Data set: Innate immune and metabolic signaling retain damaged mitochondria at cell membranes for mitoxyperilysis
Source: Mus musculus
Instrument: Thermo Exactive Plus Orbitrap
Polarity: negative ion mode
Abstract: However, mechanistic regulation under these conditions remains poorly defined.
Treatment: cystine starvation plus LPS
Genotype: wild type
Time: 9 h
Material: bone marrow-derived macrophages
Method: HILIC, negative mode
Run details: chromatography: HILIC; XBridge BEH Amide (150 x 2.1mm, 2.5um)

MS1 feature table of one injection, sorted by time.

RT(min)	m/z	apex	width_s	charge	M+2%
8.64	384.718	9.3e4	22	-	-
8.64	386.715	8.1e4	24	-	-
8.64	110.899	7.9e4	34	-	-
8.64	335.053	7.6e4	14	-	-
8.64	202.108	7.5e4	17	-	-
8.64	271.041	7.1e4	63	-	-
8.64	794.550	5.9e4	53	1	-
8.64	712.471	5.8e4	14	-	-
8.64	742.541	4.2e4	46	-	-
8.64	199.007	3.9e4	144	-	-
8.64	306.093	3.9e4	36	-	-
8.64	619.339	3.8e4	14	-	-
8.64	367.244	3.6e4	73	-	-
8.64	239.092	3.5e4	98	-	-
8.64	846.665	3.3e4	14	-	-
8.64	282.778	3.2e4	27	-	-
8.64	274.792	3.2e4	19	-	-
8.64	329.064	3.0e4	24	-	-
8.64	112.015	2.9e4	73	-	-
8.64	164.840	2.9e4	14	-	-
8.64	192.992	2.9e4	12	-	-
8.68	231.081	3.3e5	12	-	-
8.68	479.148	1.7e5	17	1	30
8.68	108.902	1.2e5	31	-	-
8.68	762.570	1.0e5	10	-	-
8.68	206.082	9.9e4	12	-	-
8.68	227.013	9.3e4	12	-	-
8.68	449.173	8.6e4	24	-	-
8.68	197.082	8.3e4	14	-	-
8.68	293.054	8.0e4	70	-	-
8.68	153.092	5.4e4	22	-	-
8.68	150.023	3.5e4	10	-	-
8.68	177.906	3.4e4	39	-	-
8.68	243.160	3.3e4	63	-	-
8.68	186.041	3.2e4	17	-	-
8.68	295.820	3.2e4	19	-	-
8.72	300.039	2.1e5	31	-	-
8.72	323.107	3.6e4	12	-	-
8.72	500.635	3.3e4	14	-	-
8.76	70.946	1.6e5	22	-	-
